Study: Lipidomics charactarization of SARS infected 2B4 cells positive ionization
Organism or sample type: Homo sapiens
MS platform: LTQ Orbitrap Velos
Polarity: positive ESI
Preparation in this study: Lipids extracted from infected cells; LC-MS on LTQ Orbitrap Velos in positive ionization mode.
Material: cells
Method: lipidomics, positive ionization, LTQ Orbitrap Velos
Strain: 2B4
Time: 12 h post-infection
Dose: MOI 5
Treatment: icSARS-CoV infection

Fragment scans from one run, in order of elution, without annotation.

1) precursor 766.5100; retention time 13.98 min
625.5698|161 705.6440|67 706.5279|697 707.5540|21 748.6873|38 749.5118|999 750.2158|42

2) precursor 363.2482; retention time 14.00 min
233.1376|43 263.1433|42 293.1753|272 303.2149|999 307.0839|23 331.2068|137 345.1879|66

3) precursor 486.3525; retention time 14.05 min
105.0325|396 121.0277|908 165.9427|161 167.9823|181 304.2810|207 306.9255|178 385.2052|502 386.2126|999 393.1076|622 406.2024|201 409.1028|225 438.7460|196

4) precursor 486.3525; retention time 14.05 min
292.1936|24 385.1708|87 386.1895|96 387.2708|37 399.2207|999 400.1096|21 413.0627|21 450.3318|111 456.3498|21 468.3799|114 469.2545|164 477.0885|26 477.8758|26

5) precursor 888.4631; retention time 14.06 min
419.2355|108 493.2611|999 569.3578|75 628.6138|20 703.3856|426 737.2897|288 777.3878|672 778.0351|34 870.8536|62 871.4768|89

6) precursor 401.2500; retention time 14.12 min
98.9835|175 100.9882|62 101.0953|309 102.0989|156 124.9986|81 143.0094|338 144.0132|88 145.0137|172 148.9439|52 199.0717|914 200.0751|791 201.0759|999 300.1613|140 301.1642|230 399.3451|55

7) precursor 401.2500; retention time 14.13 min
199.0388|83 200.0236|64 201.0326|78 299.1473|210 300.1486|477 301.1179|999 301.7217|40

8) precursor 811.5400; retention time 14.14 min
749.5997|28 750.6518|135 751.5396|984 752.1877|42 793.6084|383 794.5280|999 795.1906|44

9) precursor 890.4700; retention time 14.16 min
419.3034|44 420.2556|68 421.2418|35 493.3326|382 494.2656|800 495.2180|562 495.8246|30 570.3643|68 571.3549|54 703.4851|35 704.3914|194 705.3913|553 738.3851|111 739.3824|298 754.5544|48 778.4459|250 779.3923|999 780.0718|37 803.6217|37 855.4553|176 872.5108|178 873.5027|356

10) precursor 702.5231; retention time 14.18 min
227.1581|126 302.2110|31 303.2586|41 304.2857|27 339.2567|238 364.2235|853 365.1473|29 390.3065|38 392.2702|20 457.3750|23 540.6282|32 571.4047|78 667.4606|32 684.4950|217 685.4681|999

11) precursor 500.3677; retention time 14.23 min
119.0675|34 359.2352|999 399.2850|35 482.2746|307 483.3061|277

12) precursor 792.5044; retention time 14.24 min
184.0345|62 606.5757|26 607.5801|129 651.5503|251 705.4883|28 749.5110|999

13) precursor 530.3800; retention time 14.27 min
132.0649|109 387.2483|207 388.2556|194 389.2688|999 437.1723|24 459.3414|37 495.2694|33 500.8615|83 512.3269|47 513.2903|76 521.4569|60 522.4398|22

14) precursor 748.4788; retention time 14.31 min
91.0887|30 93.0691|27 125.9180|29 179.7861|29 184.0723|999 185.0760|140 186.0762|57 208.8923|26 213.8094|26 218.0289|27 221.7536|28 302.8302|33 339.4190|33 364.2579|84 385.2707|229 396.4528|27 402.3468|27 410.0168|27 590.6146|28 608.9597|31 730.1367|32 735.7241|30

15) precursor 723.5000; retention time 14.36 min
662.5496|43 663.4739|299 705.6713|137 706.4920|999 707.2704|37

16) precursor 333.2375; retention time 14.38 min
151.1010|33 179.0884|25 221.1268|24 233.0820|163 245.2029|24 249.1154|59 250.0914|24 251.2126|37 259.1157|33 263.1103|999 270.1868|44 275.0942|22 277.0786|72 287.2316|86 289.2393|22 291.1401|28 297.2202|54 303.1790|172 305.1375|63 314.2290|102 315.1792|667 316.0569|46

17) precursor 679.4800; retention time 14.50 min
618.4858|32 619.4759|203 661.5605|304 662.4536|999 663.1390|45

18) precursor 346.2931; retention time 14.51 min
104.0701|25 108.0438|6 120.9654|7 122.0804|8 160.0960|6 164.0907|36 242.2464|12 245.1496|69 246.1530|20 256.2623|22 260.2569|80 295.2080|13 296.2108|35 298.2724|63 313.2177|82 314.2212|216 315.2270|6 327.2274|9 328.2304|8 328.2831|8 346.2930|999

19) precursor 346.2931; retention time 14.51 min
87.0659|999 164.0964|22 233.0870|29 245.1015|34 260.2226|446 290.1359|43 313.1852|608 314.1856|630 327.1764|20 328.1772|160 329.1606|39

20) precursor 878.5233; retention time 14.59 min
229.0254|86 270.9771|980 289.1437|30 343.2406|46 384.9388|283 403.2603|68 457.2581|68 499.0543|196 517.3145|66 571.3323|52 613.2786|101 631.3441|26 685.4059|22 687.2996|28 693.6013|24 727.4097|48 729.4074|29 801.4870|50 815.5013|30 843.4324|999 860.4220|77 861.6116|153

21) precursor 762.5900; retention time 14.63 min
184.0001|999 185.0190|264 186.0149|114 378.2555|107 385.2538|42 577.5341|697 621.5314|27 661.5963|40 727.4058|70 744.3143|74 745.3184|87

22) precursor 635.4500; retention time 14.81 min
574.4667|43 575.4606|126 617.5066|840 618.4171|999 619.1302|39

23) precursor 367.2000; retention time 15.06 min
233.1500|171 249.1450|22 261.1451|593 269.1266|177 279.1558|22 297.1216|999 303.2282|122 315.1322|37 331.2227|592 339.2046|66 367.1990|485

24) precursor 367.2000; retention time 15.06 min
297.1234|999 311.1527|35 331.2191|574 339.1911|54 348.2972|62 349.2581|129 350.2634|21 367.1992|69

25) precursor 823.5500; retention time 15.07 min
235.0710|44 291.1992|56 335.2345|25 763.5464|999 806.5610|555 807.5331|106

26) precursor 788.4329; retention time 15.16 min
184.0120|246 185.0137|21 375.1613|27 393.1865|41 419.2058|90 603.5430|160 619.2939|40 659.3769|28 677.3564|354 753.3801|999 753.9835|44

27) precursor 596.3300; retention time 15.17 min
184.0725|999

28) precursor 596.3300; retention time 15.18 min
184.0347|999 184.7960|27 579.3347|20

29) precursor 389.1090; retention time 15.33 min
221.0818|60 287.0894|78 288.2000|66 297.0185|442 305.1936|62 307.1665|56 315.1589|182 317.2404|53 329.0133|138 331.2928|76 332.2788|67 333.1273|509 343.2446|235 347.2652|84 351.2225|405 352.2876|154 353.1795|610 354.2401|93 361.1268|116 370.3491|149 371.2256|999 372.2534|189

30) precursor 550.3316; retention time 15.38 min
265.1169|130 409.3213|36 427.3183|34 462.0184|38 463.0651|35 506.2336|78 507.2413|402 514.4485|49 515.3035|45 520.3668|39 532.2544|158 533.3602|999 541.5398|507

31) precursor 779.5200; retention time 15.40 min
191.0957|31 235.0630|153 247.2436|40 279.1504|54 291.1832|140 317.2753|23 335.2499|76 367.1450|20 392.4103|31 393.2637|31 637.4254|36 716.4346|50 719.5070|999 762.4747|793 763.4913|288

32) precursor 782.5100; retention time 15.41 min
184.0033|98 191.0509|50 235.0399|205 236.0766|106 247.1682|59 248.1528|41 279.0489|92 280.1085|45 291.1908|178 292.1859|185 293.1732|69 335.2136|96 336.1919|123 337.2015|51 599.5905|102 638.3580|50 639.3605|50 722.5000|70 723.5130|591 747.5216|36 764.5425|473 765.5244|999

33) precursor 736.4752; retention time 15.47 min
175.0241|21 191.0267|38 235.0374|151 247.1376|51 255.0807|25 279.0689|72 291.1725|226 299.1219|28 305.1791|21 317.1889|27 323.0820|41 335.2172|118 367.1403|28 593.3025|70 675.5535|37 676.4598|296 718.5924|32 719.4612|999 720.0764|45

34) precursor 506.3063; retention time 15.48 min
265.1470|86 325.0288|26 407.1644|51 469.3120|28 488.5355|107 489.3295|999

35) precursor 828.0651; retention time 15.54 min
339.9614|407 453.9655|999 628.5576|35 810.9981|511

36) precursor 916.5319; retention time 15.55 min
194.9768|58 219.0540|40 235.0441|72 239.0242|102 247.0972|127 255.0923|41 283.0005|478 289.2344|49 291.1484|486 299.1802|68 317.2484|74 327.0553|155 335.1967|255 343.2429|50 371.1134|87 387.2560|43 415.2111|58 459.2051|42 547.2952|46 773.3314|123 898.8351|62 899.5182|999

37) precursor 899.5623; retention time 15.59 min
296.1453|190 340.1808|193 384.2502|134 428.2725|132 440.3279|153 471.3340|126 472.2768|135 484.3604|237 515.4595|179 528.3739|397 572.4385|400 616.4467|269 660.4892|396 704.5092|139 720.5350|163 748.5309|999 751.4482|187 764.5219|215 765.4958|179 792.5665|238 808.5421|571 882.5825|173

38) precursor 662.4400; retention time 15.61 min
177.0655|32 205.0538|60 235.1213|28 247.1776|33 265.1244|26 279.1395|28 291.2074|188 317.2230|33 335.2427|141 419.3387|32 420.2087|27 421.2362|39 491.2932|196 529.4012|40 549.4282|28 550.3760|153 551.3549|440 573.4368|44 617.4509|999 618.4789|62 644.5202|62 645.4435|175

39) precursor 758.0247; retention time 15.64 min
184.0151|485 339.9821|999 503.2488|68 603.4052|23 616.7342|28 617.5308|24 659.7018|40 698.4647|31 714.1152|28 722.7135|23 730.5706|21 739.5544|73 740.3819|109 740.9961|128 741.6631|34

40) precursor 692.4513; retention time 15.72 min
191.0279|33 235.0807|142 247.1510|41 255.1162|25 279.0866|66 291.1951|193 299.1508|23 305.2029|21 317.2229|24 323.1132|34 335.2196|113 367.1428|24 549.2821|89 631.4598|20 632.4448|111 675.4376|999 676.0534|41

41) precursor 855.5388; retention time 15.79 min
296.1479|274 340.2160|217 384.2203|202 428.2716|153 440.3176|244 471.3325|218 472.2798|137 484.3275|378 515.3777|167 528.3869|522 559.3452|141 572.4180|357 616.4598|396 660.4738|171 676.4749|140 704.4927|999 707.4126|203 720.5259|225 721.4529|210 748.5436|224 764.5306|555 838.5320|174

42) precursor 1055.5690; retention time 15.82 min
361.2723|268 413.2391|465 414.4166|27 502.2419|762 554.2614|999 1037.6173|27 1038.7208|28

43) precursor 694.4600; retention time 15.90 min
191.0388|33 235.0588|99 236.0828|68 237.0974|38 247.2316|20 248.1468|24 279.0692|43 280.0705|39 281.1061|24 291.1777|111 292.1842|114 293.1987|71 335.1940|55 336.2253|64 337.2280|56 550.3272|40 551.3027|88 634.4564|41 676.4827|51 677.4772|999

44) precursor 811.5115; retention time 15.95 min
296.1508|356 340.1891|289 384.2385|186 427.3104|158 428.2621|194 440.3049|294 471.3112|248 484.3434|595 515.3309|267 528.3929|399 572.4348|457 616.4526|171 632.4527|163 660.4677|999 663.3988|160 676.4800|208 677.4329|209 691.3842|157 704.4866|233 720.5060|586 748.4750|177 794.5308|220

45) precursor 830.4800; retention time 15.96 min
107.0253|28 109.0225|35 121.0640|201 128.1593|24 133.0856|46 135.0797|41 144.8832|28 147.0798|113 149.0950|56 151.0146|443 152.0182|87 153.0117|999 163.1106|34 165.0903|85 197.0359|33 247.2043|370 248.2063|73 290.0179|24 291.2304|193 308.9243|25 339.0807|24 707.9793|29

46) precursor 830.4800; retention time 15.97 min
197.0033|76 235.0724|108 241.0161|82 247.1212|128 255.1131|64 279.1234|61 283.0234|182 284.0605|90 285.0195|397 291.1556|546 292.1586|143 299.1287|82 317.2303|94 327.0311|71 329.0565|137 335.2125|268 336.2635|92 373.1264|75 687.3485|179 812.4515|418 813.4432|999 814.5042|125

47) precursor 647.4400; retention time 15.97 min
165.0297|27 191.0561|36 235.0656|127 247.1773|37 255.1083|23 279.1198|60 291.1985|187 317.2389|21 323.0729|39 335.2393|108 505.2800|129 587.4262|556 588.0504|23 630.4169|999 631.4575|550

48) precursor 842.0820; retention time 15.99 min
339.9959|290 440.0679|21 468.0416|999 468.6552|40 486.0538|38 656.6104|24 731.3878|31 825.0429|427

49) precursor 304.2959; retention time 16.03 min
86.1047|60 88.1237|94 91.0722|79 122.0636|999 212.2422|679 221.1689|64 233.1586|122 234.0775|64 241.1807|49 242.1925|259 243.2567|79 244.2121|182 247.1922|34 248.1783|111 256.2416|963 257.2169|47 260.2486|49 268.2498|52 276.1640|35 285.2276|185 286.2408|833 287.1405|182

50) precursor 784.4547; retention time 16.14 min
184.0081|59 191.0312|43 194.9742|121 235.0805|82 239.0152|131 247.1745|175 255.1288|66 273.2072|58 279.1321|62 283.0381|652 289.2617|70 291.1822|712 299.1431|76 317.2037|87 327.0523|238 335.2158|397 371.0844|98 415.1163|74 459.2320|58 641.3077|287 724.5462|66 767.4049|999

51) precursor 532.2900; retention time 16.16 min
270.1888|28 360.1802|21 389.2736|270 390.2520|999 391.2323|850 486.3264|83 487.3264|26

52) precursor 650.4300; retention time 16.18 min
147.0390|51 191.0751|75 209.0727|48 235.0875|274 236.0968|161 247.1941|56 248.1893|54 279.1328|120 280.1442|83 291.2159|291 292.2197|336 293.2280|88 323.1660|60 324.1775|57 335.2666|140 336.2603|219 337.2488|57 505.2671|97 506.2857|290 507.2713|132 632.4349|999 633.4602|796

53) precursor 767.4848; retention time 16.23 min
296.1522|439 310.1613|165 340.1900|305 384.2165|213 427.2922|186 440.2955|468 471.3037|363 472.2769|182 484.3336|411 515.3269|236 528.3571|514 559.2979|181 572.4213|201 588.3954|148 616.4332|999 619.3657|160 632.4492|147 633.3864|251 660.4519|204 676.4695|500 704.4272|172 750.4830|241

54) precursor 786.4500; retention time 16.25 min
183.9854|360 196.9674|98 235.0786|70 241.0000|108 247.1655|143 279.1521|64 282.9997|166 284.0483|94 285.0244|486 291.1815|633 292.1947|130 317.2274|76 329.1354|157 335.2253|306 336.2126|62 373.1004|64 417.1626|69 642.3321|67 643.2994|241 768.4922|389 769.4160|999 786.4410|62

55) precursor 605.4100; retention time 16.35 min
147.0241|52 165.0396|69 191.0504|82 209.0718|102 235.0714|360 236.0888|90 247.1838|74 253.0956|49 279.0976|166 280.1176|50 291.1951|389 292.1961|205 297.0964|46 317.2184|39 323.1191|51 335.2209|287 336.2459|151 461.2363|519 462.2143|301 587.4110|768 588.3929|999 588.9940|52

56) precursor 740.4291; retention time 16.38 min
150.9149|110 194.9709|120 209.0588|66 235.0578|78 239.0006|126 247.1518|156 255.0852|82 273.1813|49 279.1150|68 283.0282|628 289.1850|60 291.1765|736 299.1257|69 317.2198|92 327.0274|210 335.1985|401 371.0783|91 415.1098|70 597.2589|406 599.4932|54 722.3896|61 723.4129|999

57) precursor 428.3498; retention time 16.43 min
210.1456|100 243.0948|156 271.2631|84 285.1110|72 299.1655|961 309.2462|62 318.8961|91 341.0234|167 353.7982|62 355.2221|999 365.0461|46 372.2045|81 381.2579|53 382.2288|526 392.3140|71 393.2707|67 397.2718|291 410.3268|591 411.2634|409 419.6790|114 420.3661|31 428.3459|72

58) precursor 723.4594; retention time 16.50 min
239.1241|208 252.1432|182 296.1736|542 310.2022|182 340.2184|397 384.2556|207 396.2793|166 427.3201|273 428.2853|219 440.3385|450 441.3317|168 471.3110|395 484.3671|539 515.3760|340 528.3878|242 559.3628|199 572.4196|999 589.3773|238 616.4461|205 632.4379|476 660.4303|226 706.4741|327

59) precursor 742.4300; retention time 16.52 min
152.9370|153 191.0389|52 196.9877|88 209.0323|54 235.0777|67 240.9846|91 247.1365|135 255.1123|63 279.1100|54 283.0417|99 284.0370|59 285.0393|453 291.1944|666 292.1883|100 299.1330|67 317.2138|66 329.0887|156 335.2118|343 373.1129|77 599.2662|361 724.5801|105 725.4293|999

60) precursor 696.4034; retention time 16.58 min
150.9329|349 164.9987|71 194.9764|135 209.0173|116 235.0614|71 239.0008|127 247.1422|162 253.0843|77 255.0796|72 279.1042|67 283.0165|612 291.1764|738 317.2113|70 327.0396|251 335.2017|394 371.0668|103 379.2874|48 415.0803|56 511.4487|46 553.2383|750 678.5740|67 679.3917|999

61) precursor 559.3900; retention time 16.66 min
416.2520|51 417.2642|33 418.2507|115 499.3476|141 541.4461|25 542.3603|999

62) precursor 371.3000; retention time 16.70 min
227.0585|348 228.0643|446 315.1210|44 353.2691|130 354.2098|999 355.0266|80

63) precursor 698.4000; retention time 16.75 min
109.0223|37 121.0641|218 133.0855|44 135.0797|28 147.0797|122 149.0953|45 151.0148|210 152.0181|54 153.0119|999 153.0462|30 163.1108|24 165.0902|115 197.0382|31 247.2043|321 248.2076|33 291.2305|175
